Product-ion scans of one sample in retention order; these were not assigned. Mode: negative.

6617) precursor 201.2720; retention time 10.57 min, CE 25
mz,intensity
102.2802,999

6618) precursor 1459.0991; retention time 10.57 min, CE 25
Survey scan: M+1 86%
mz,intensity
253.2182,323
254.2224,51
279.2341,999
279.2677,55
280.2370,293
281.2508,57
436.2864,100
698.5198,342
699.5190,258
1356.9561,39

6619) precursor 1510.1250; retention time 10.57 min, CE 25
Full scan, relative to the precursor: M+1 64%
mz,intensity
241.2178,374
255.2338,400
281.2508,586
303.2344,699
304.2370,184
329.2499,999
690.5482,429
744.5599,521
749.5380,205
750.5499,632

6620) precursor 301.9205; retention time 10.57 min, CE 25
mz,intensity
85.1194,974
142.2205,860
152.0168,872
159.4554,847
186.5790,894
260.3482,999

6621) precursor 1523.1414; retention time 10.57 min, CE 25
mz,intensity
217.8469,413
253.2192,665
255.2335,430
281.2497,999
301.8875,524
703.5565,482
744.5662,566
762.5307,429
787.6609,399
1049.9642,422

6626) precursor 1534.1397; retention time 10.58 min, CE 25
mz,intensity
253.2187,195
255.2351,143
267.2348,399
281.2497,611
303.2336,188
329.2511,999
714.5535,371
744.5567,245
748.5354,234
774.5533,417

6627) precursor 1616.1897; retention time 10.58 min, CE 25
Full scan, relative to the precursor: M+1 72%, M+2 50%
mz,intensity
168.0430,13
253.2186,23
281.2497,999
282.2535,21
303.2342,23
506.3284,42
745.5620,12
770.5741,499
771.5813,22
830.5994,20

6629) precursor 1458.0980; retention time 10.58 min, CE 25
mz,intensity
253.2184,261
279.2340,999
281.2491,31
301.9607,28
418.2740,20
436.2888,85
488.8553,20
666.4944,20
672.5023,29
698.5162,518

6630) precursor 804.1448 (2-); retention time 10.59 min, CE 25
mz,intensity
168.0432,23
253.2187,23
255.2026,13
255.2338,338
281.2497,999
462.3029,13
480.3138,56
744.5583,804

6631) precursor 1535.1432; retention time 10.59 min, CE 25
mz,intensity
255.2358,153
267.2340,210
281.2500,999
283.2665,144
329.2502,352
714.5483,183
715.5758,576
744.5566,250
748.5315,147
775.5521,574

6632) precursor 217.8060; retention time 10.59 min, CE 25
mz,intensity
90.4148,939
108.4453,969
114.7312,928
187.4539,885
199.5022,932
202.0090,999

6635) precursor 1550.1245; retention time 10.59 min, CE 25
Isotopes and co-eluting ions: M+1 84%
mz,intensity
78.9582,102
152.9953,92
281.2506,88
283.2378,137
283.2702,745
327.2343,999
419.2585,100
480.3115,172
702.5207,108
790.5430,890

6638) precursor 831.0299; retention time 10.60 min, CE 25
mz,intensity
168.0430,25
224.0696,14
253.2184,18
281.2497,999
282.2532,121
506.3270,35
770.5744,168
771.5789,71

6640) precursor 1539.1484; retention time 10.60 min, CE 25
mz,intensity
163.3463,183
255.2337,999
281.2499,718
282.2549,276
364.4231,167
581.9504,188
718.5484,285
744.5579,241
745.5667,382
950.2070,189

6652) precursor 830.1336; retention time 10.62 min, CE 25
mz,intensity
168.0428,15
224.0696,11
253.2171,19
281.2497,999
488.3188,11
506.3273,35
770.5740,288

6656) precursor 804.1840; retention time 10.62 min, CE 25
mz,intensity
168.0430,26
224.0702,14
253.2185,35
255.2338,342
281.2497,999
283.2646,14
301.9539,10
480.3109,50
744.5581,356

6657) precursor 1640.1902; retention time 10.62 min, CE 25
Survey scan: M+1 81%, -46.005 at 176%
mz,intensity
255.2343,81
281.2496,999
283.2657,244
303.2343,574
329.2512,143
508.3483,58
744.5575,176
770.5775,371
794.5697,417
820.5898,254

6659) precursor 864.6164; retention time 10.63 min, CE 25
mz,intensity
78.9579,160
152.9957,231
283.2661,629
285.2604,269
329.2508,999
355.2647,728
419.2596,300
492.3470,196
777.5462,264
804.5991,724

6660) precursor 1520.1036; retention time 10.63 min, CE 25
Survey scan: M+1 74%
mz,intensity
229.1956,107
283.2426,372
327.2342,999
432.2884,94
450.3012,323
563.6174,78
702.3270,85
760.5347,716
1370.6924,95
1371.1176,88

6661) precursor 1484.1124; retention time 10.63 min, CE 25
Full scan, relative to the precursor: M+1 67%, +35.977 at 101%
mz,intensity
253.2189,148
279.2339,999
280.2379,30
281.2509,33
301.9533,21
303.2350,81
436.2855,52
462.3031,30
698.5157,363
724.5269,92

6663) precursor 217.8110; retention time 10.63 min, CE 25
mz,intensity
133.2937,999

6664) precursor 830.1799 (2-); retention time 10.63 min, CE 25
mz,intensity
168.0432,14
281.2497,999
488.3164,16
506.3270,48
770.5738,592

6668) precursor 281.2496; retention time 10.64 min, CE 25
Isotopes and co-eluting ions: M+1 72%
mz,intensity
112.4818,29
128.9321,31
281.2493,999

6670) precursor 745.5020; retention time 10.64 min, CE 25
mz,intensity
168.0429,45
224.0699,26
253.2182,58
254.2214,34
255.2339,409
256.2373,242
281.2497,999
282.2531,757
480.3112,30
481.3144,41

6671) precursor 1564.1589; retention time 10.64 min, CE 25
mz,intensity
168.0430,22
253.2176,48
255.2338,362
281.2497,999
282.2536,24
283.2653,16
480.3125,49
744.5583,816
745.5625,27
804.5819,37

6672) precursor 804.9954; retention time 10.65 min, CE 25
mz,intensity
168.0424,27
224.0691,17
253.2183,51
255.2338,370
256.2365,37
281.2497,999
282.2532,122
480.3114,50
744.5573,266
745.5610,122

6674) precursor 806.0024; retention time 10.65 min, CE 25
mz,intensity
253.2180,67
255.2338,390
256.2372,245
281.2498,999
282.2532,727
283.2573,49
480.3114,38
481.3150,44
745.5629,450
746.5656,99

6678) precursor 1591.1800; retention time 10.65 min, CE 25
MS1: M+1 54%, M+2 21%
mz,intensity
253.2184,28
255.2339,157
256.2370,30
281.2497,999
282.2531,272
506.3268,32
744.5586,216
745.5616,197
770.5739,221
771.5775,221

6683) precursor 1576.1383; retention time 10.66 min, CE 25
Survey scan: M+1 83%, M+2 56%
mz,intensity
78.9581,73
140.0114,74
229.1964,61
283.2381,153
283.2706,635
327.2344,999
419.2580,55
480.3120,175
702.5211,61
790.5430,879

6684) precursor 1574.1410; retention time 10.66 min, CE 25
mz,intensity
78.9582,270
152.9955,406
281.2497,433
283.2655,927
305.2495,49
417.2425,181
419.2585,655
437.2693,271
701.5163,999
788.5498,730

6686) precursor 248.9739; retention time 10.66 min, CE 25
mz,intensity
248.9741,999

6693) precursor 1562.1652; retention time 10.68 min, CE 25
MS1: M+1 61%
mz,intensity
253.2180,48
255.2335,54
267.2332,141
281.2498,999
282.2539,117
283.2645,127
716.5656,267
770.5743,250
775.5496,250
776.5587,226

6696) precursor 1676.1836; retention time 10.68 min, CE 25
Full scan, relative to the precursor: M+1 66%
mz,intensity
91.4919,188
112.3769,177
176.9779,168
241.0122,443
283.2638,227
307.2648,362
418.8501,176
482.5819,205
889.5836,803
890.5902,999

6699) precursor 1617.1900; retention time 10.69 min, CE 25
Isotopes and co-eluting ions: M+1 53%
mz,intensity
168.0429,16
224.0692,14
281.2497,999
282.2531,257
488.3146,13
506.3268,44
507.3319,16
770.5740,360
771.5775,351
830.5942,18

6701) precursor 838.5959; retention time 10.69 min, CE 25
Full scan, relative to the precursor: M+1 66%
mz,intensity
255.2338,546
281.2505,39
283.2657,52
303.2344,46
305.2498,545
329.2505,112
331.2656,999
464.3157,90
490.3336,42
778.5855,690

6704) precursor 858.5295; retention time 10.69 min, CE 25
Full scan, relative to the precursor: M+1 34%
mz,intensity
87.9423,66
103.0295,62
282.2522,85
283.2721,472
304.2370,88
307.2669,71
327.2349,999
480.3145,198
790.5441,580

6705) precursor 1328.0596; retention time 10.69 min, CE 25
mz,intensity
198.2315,125
283.2377,217
283.2664,531
327.2343,999
331.2549,134
790.5383,795
945.0080,145

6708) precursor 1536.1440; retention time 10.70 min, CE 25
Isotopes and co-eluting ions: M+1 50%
mz,intensity
255.2343,274
281.2498,999
301.2183,753
302.2226,414
716.5615,378
744.5617,497
749.5347,501
750.5483,323
775.5596,280
776.5688,364

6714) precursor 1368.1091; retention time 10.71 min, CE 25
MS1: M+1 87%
mz,intensity
217.8558,26
281.2144,59
281.2495,999
301.9507,86
418.2249,28
506.3209,34
701.8148,31
770.5752,527
1222.4034,28
1275.5374,31

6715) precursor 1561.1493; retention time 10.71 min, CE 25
mz,intensity
281.2499,887
283.2673,272
311.2777,131
355.2658,870
356.2661,279
436.2846,140
715.5757,128
770.5753,115
774.5547,412
775.5535,999

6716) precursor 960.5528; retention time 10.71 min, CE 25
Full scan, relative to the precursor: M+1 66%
mz,intensity
79.1040,34
95.0530,39
146.9609,336
174.9559,999
420.3599,41
858.7826,39
914.6415,43
917.6378,48

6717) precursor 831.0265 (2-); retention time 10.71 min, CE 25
mz,intensity
168.0430,16
224.0699,11
281.2497,999
282.2531,94
307.2656,14
488.3173,15
506.3269,50
770.5738,405
771.5780,161

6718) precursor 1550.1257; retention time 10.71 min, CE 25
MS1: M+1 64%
mz,intensity
78.9578,136
281.2497,100
283.2703,784
327.2346,999
419.2576,85
480.3112,144
568.3156,74
702.5177,88
789.5598,93
790.5444,928

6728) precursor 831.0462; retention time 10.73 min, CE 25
mz,intensity
168.0428,25
224.0697,12
255.2328,13
281.2497,999
282.2530,201
307.2664,27
506.3260,27
507.3279,13
770.5755,134
771.5778,136

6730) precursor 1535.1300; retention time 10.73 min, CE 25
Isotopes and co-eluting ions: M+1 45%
mz,intensity
257.2285,200
281.2488,189
301.2184,999
302.2216,257
329.2500,321
355.2638,252
464.3161,151
748.5312,622
749.5386,562
775.5515,230

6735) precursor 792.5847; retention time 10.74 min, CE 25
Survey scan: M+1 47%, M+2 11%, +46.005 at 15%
mz,intensity
255.2338,523
269.2497,999
281.2493,65
283.2703,47
327.2343,44
328.2380,57
331.2654,120
357.2814,101
480.3118,54
732.5582,395

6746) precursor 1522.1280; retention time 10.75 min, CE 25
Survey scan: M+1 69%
mz,intensity
213.5245,250
291.2347,148
303.2339,999
329.2505,182
355.2671,150
450.3036,204
689.7999,76
736.5315,514
762.5381,100
774.5444,80

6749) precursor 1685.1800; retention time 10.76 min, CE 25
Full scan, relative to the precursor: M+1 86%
mz,intensity
81.4359,69
111.2465,70
112.9850,999
213.7414,167
232.1187,69
258.5406,76
281.2477,133
659.9365,70
1462.1217,90
1585.3270,86

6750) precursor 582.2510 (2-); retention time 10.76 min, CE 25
mz,intensity
78.0740,26
144.6061,27
237.2236,30
255.2352,32
280.2670,82
339.2650,28
405.9327,31
474.7130,28
536.5071,999
732.9415,28

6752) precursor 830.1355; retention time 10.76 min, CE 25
mz,intensity
168.0431,15
253.2175,19
255.2336,36
279.2339,59
281.2497,999
283.2651,13
307.2659,46
506.3260,37
770.5743,307

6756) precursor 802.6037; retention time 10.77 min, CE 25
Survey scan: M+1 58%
mz,intensity
229.1964,72
253.2182,110
267.2340,845
279.2342,113
281.2498,504
283.2425,432
327.2343,999
474.3386,115
492.3482,339
742.5786,552

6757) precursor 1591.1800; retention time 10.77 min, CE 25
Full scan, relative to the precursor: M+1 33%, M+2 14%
mz,intensity
253.2185,50
255.2338,224
256.2370,42
279.2346,71
281.2497,999
282.2529,300
744.5574,270
745.5626,248
770.5746,245
771.5782,207

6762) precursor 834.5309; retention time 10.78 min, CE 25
mz,intensity
152.9954,187
281.2488,859
282.2531,885
283.2592,739
284.2604,198
303.2352,433
305.2489,999
419.2594,183
766.5416,453
774.5859,532

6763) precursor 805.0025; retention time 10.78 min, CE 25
mz,intensity
168.0431,33
253.2184,100
255.2339,439
256.2369,42
281.2497,999
282.2529,142
283.2672,33
480.3122,35
744.5600,262
745.5615,128

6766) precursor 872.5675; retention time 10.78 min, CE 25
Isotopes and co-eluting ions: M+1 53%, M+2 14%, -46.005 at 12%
mz,intensity
112.9850,999
160.1333,24
226.2571,19
281.2487,217
383.2986,40
532.7521,24
778.4214,24

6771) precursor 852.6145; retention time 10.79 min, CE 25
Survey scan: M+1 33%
mz,intensity
78.0648,56
78.9579,58
217.1590,81
303.2347,592
327.2346,155
329.2503,999
343.0938,62
401.7356,61
480.3468,114
792.5912,629

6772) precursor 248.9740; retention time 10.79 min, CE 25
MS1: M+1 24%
mz,intensity
98.9518,5
139.1325,6
248.9741,999

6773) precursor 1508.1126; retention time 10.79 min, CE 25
mz,intensity
255.2330,220
285.2600,174
301.2177,305
303.2337,112
329.2499,999
391.5492,69
436.2840,197
464.3134,106
748.5306,764
1124.5004,84

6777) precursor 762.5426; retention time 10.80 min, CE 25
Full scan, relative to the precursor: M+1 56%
mz,intensity
253.2183,104
255.2339,345
285.2603,84
327.2347,70
329.2500,999
343.2658,147
432.2895,46
450.3014,138
702.5473,175
762.5473,278

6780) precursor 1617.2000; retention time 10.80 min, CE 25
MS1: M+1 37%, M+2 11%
mz,intensity
255.2355,76
279.2338,417
280.2386,77
281.2495,999
282.2523,259
283.2659,134
307.2657,134
770.5752,521
771.5793,454
797.5921,62

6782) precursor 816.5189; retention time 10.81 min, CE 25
mz,intensity
267.2344,359
281.2500,449
283.2407,204
285.2602,197
301.2194,227
309.2806,532
327.2349,501
329.2503,999
748.5308,477
756.5684,321

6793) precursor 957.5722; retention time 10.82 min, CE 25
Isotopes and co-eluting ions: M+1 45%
mz,intensity
152.9952,61
241.0130,207
283.2652,205
307.2652,295
319.8990,46
419.2597,103
581.3089,105
787.5657,60
820.3110,55
889.5855,999

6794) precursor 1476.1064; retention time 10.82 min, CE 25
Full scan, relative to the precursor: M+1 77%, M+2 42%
mz,intensity
78.9581,27
140.0114,27
227.2026,46
255.2339,793
281.2498,999
301.9013,87
452.2842,59
690.5095,121
716.5271,445
849.7623,31

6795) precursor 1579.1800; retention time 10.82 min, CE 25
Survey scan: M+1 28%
mz,intensity
255.2341,328
269.2493,728
279.2342,409
281.2492,999
282.2534,270
305.2496,185
732.5565,264
733.5590,280
770.5770,260
771.5801,346

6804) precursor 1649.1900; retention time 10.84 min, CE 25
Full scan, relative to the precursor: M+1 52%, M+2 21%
mz,intensity
241.0127,116
279.2333,195
281.2494,200
283.2679,157
307.2646,348
327.2345,228
770.5741,164
802.5829,161
803.5783,139
889.5862,999

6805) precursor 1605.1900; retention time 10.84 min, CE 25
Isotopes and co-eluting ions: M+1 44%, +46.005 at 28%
mz,intensity
269.2498,361
279.2339,299
281.2491,999
282.2523,261
283.2651,138
301.9492,176
758.5798,212
759.5750,263
770.5791,261
771.5740,304

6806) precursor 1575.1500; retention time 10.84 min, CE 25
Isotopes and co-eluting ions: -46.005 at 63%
mz,intensity
152.9949,339
281.2504,650
283.2662,999
298.3723,279
419.2584,346
701.5121,532
702.5219,411
788.5432,466
789.5593,310
1354.0635,277

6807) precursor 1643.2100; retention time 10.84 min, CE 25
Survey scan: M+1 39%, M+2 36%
mz,intensity
279.2340,636
280.2378,241
281.2495,999
282.2530,266
307.2665,413
770.5711,334
771.5764,457
796.5936,456
797.5871,416
1379.9092,169

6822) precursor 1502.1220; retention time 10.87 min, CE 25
mz,intensity
78.9580,16
140.0115,24
196.0379,15
253.2182,28
255.2339,346
281.2497,999
452.2795,43
716.5266,411
717.5312,14
742.5425,21

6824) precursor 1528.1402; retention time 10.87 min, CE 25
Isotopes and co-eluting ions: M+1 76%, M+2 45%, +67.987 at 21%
mz,intensity
78.9583,16
140.0113,22
253.2182,26
255.2340,260
281.2497,999
283.2641,18
452.2797,31
478.2949,20
716.5273,306
742.5400,101

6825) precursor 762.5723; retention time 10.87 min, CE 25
mz,intensity
253.2183,249
255.2338,999
281.2499,242
303.2339,217
329.2499,551
343.2657,584
436.2849,64
450.2997,84
464.3176,93
702.5471,461

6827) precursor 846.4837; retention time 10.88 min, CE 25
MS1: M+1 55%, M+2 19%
mz,intensity
255.2338,156
279.9902,39
281.2498,365
298.0025,209
329.2494,50
385.1923,72
411.2079,168
536.2317,343
562.2481,168
846.4842,999

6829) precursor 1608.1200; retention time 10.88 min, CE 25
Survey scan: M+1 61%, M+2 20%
mz,intensity
217.8474,155
241.0131,184
283.2653,267
301.9704,168
307.2658,273
308.2679,141
419.2603,158
441.1020,153
889.5901,746
890.5935,999

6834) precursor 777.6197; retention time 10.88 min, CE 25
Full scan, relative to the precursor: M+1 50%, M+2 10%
mz,intensity
78.9581,65
168.0430,174
253.2186,80
254.2226,49
255.2331,44
267.2337,100
268.2372,71
281.2513,23
283.2643,26
717.5940,999

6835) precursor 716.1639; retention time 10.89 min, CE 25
mz,intensity
140.0114,30
196.0382,15
253.2181,58
255.2338,348
281.2496,999
283.2655,19
452.2800,47

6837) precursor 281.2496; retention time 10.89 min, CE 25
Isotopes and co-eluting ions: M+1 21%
mz,intensity
92.1261,15
281.2495,999

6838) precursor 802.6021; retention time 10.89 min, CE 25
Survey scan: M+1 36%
mz,intensity
152.9956,154
253.2177,374
267.2339,890
279.2338,427
281.2498,936
283.2396,401
293.2486,277
327.2343,999
492.3470,404
742.5771,826

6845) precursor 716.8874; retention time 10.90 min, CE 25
mz,intensity
140.0114,33
196.0381,23
253.2183,86
255.2339,343
256.2370,26
281.2497,999
282.2529,93
283.2659,23
452.2802,41

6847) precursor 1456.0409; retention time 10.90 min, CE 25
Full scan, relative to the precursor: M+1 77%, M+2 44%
mz,intensity
140.0115,31
253.2186,91
255.2340,352
281.2498,999
282.2541,24
283.2631,23
303.2332,35
452.2820,37
716.5256,326
717.5248,22

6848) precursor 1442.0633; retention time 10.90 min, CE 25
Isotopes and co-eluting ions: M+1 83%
mz,intensity
140.0111,78
253.2176,113
255.2337,317
279.2332,109
281.2500,999
294.1613,70
305.2493,930
436.2868,99
716.5283,317
724.5322,407

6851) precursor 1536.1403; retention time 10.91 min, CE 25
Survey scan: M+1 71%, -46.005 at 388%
mz,intensity
253.2188,73
255.2340,290
281.2496,999
282.2535,68
283.2654,59
301.8998,54
303.2354,74
304.2383,50
305.2488,67
716.5277,290

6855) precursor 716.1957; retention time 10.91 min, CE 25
mz,intensity
140.0116,27
196.0376,21
253.2182,115
255.2338,334
281.2496,999
283.2652,32
434.2701,11
452.2803,50

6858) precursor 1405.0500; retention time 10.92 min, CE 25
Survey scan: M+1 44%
mz,intensity
253.2193,194
255.2345,259
267.2344,739
268.2385,307
281.2493,999
282.2523,234
686.5189,245
687.5244,248
716.5330,182
717.5299,369

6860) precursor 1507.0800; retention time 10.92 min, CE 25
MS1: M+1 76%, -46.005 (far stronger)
mz,intensity
213.7392,272
253.2176,135
255.2335,271
281.2500,999
282.2534,330
283.2662,477
284.2689,131
303.2330,520
304.2378,232
702.5180,117

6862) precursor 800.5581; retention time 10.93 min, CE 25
mz,intensity
253.2195,88
255.2341,147
279.2333,209
281.2502,443
293.2502,999
311.2778,95
355.2662,497
716.5290,140
740.5603,406
800.5621,82

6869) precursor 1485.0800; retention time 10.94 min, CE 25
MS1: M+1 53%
mz,intensity
255.2339,286
281.2496,879
282.2530,226
283.2654,443
303.2340,999
304.2375,330
716.5275,230
717.5290,222
766.5416,293
767.5455,307

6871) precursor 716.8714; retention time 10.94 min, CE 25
mz,intensity
140.0114,34
196.0379,23
253.2183,165
254.2211,15
255.2338,341
256.2370,25
281.2497,999
282.2531,113
283.2655,56
452.2808,37

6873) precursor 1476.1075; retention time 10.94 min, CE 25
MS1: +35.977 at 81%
mz,intensity
140.0115,22
253.2184,171
255.2337,229
281.2496,999
282.2524,43
283.2659,57
301.9630,27
452.2787,43
716.5262,406
1127.0248,19

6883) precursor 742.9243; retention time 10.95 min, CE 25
mz,intensity
140.0115,24
196.0386,14
253.2185,12
281.2496,999
282.2530,116
460.2860,11
478.2961,34

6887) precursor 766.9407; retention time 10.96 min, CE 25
mz,intensity
78.9580,14
140.0112,42
196.0379,37
205.1962,18
259.2440,75
283.2654,440
284.2690,48
303.2341,999
304.2374,123
480.3120,76

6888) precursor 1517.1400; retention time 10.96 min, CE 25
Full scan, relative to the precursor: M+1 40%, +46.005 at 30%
mz,intensity
91.6050,21
140.0112,33
153.4026,18
212.0216,21
281.2497,999
282.2531,260
478.2991,33
742.5415,213
743.5443,184
1108.1646,28

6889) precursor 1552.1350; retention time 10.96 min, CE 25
mz,intensity
78.9582,38
259.2436,79
281.2503,104
282.2537,30
283.2650,402
303.2340,999
329.2518,29
480.3112,52
766.5435,506
1208.3636,31

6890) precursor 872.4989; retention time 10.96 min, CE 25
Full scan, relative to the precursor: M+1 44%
mz,intensity
112.9849,412
165.0498,80
279.9886,148
281.2488,547
298.0022,218
328.2212,94
405.0835,78
411.2095,246
562.2498,541
872.4973,999

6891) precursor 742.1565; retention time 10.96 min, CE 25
mz,intensity
140.0115,17
196.0381,13
281.2496,999
460.2833,12
478.2960,38

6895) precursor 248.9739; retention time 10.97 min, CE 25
mz,intensity
248.9740,999
249.1532,7

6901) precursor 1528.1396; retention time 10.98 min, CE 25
mz,intensity
253.2187,33
255.2338,27
281.2497,999
283.2660,37
301.8948,19
303.2321,48
304.2373,29
478.3000,33
716.5283,35
742.5430,313

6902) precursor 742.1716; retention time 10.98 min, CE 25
mz,intensity
140.0112,22
196.0378,13
281.2496,999
478.2967,32

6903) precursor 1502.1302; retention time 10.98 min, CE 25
mz,intensity
78.9580,28
140.0112,21
253.2185,120
255.2336,94
281.2496,999
282.2535,18
283.2645,32
478.2909,20
716.5253,181
742.5432,186

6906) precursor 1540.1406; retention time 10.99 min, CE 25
mz,intensity
259.2435,50
281.2487,221
282.2518,64
283.2652,471
301.9452,49
301.9737,46
303.2341,999
480.3135,124
766.5427,442
767.8318,43

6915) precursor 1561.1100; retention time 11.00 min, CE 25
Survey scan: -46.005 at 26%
mz,intensity
281.2488,496
283.2663,660
284.2695,197
303.2336,999
304.2366,329
329.2493,639
766.5414,347
767.5459,288
792.5536,225
793.5627,330

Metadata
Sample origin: Homo sapiens
Acquired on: ABI Sciex 6600 TripleTOF
Material: Cultured cells
Strain: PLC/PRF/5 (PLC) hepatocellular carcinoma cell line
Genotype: wild type
Sample: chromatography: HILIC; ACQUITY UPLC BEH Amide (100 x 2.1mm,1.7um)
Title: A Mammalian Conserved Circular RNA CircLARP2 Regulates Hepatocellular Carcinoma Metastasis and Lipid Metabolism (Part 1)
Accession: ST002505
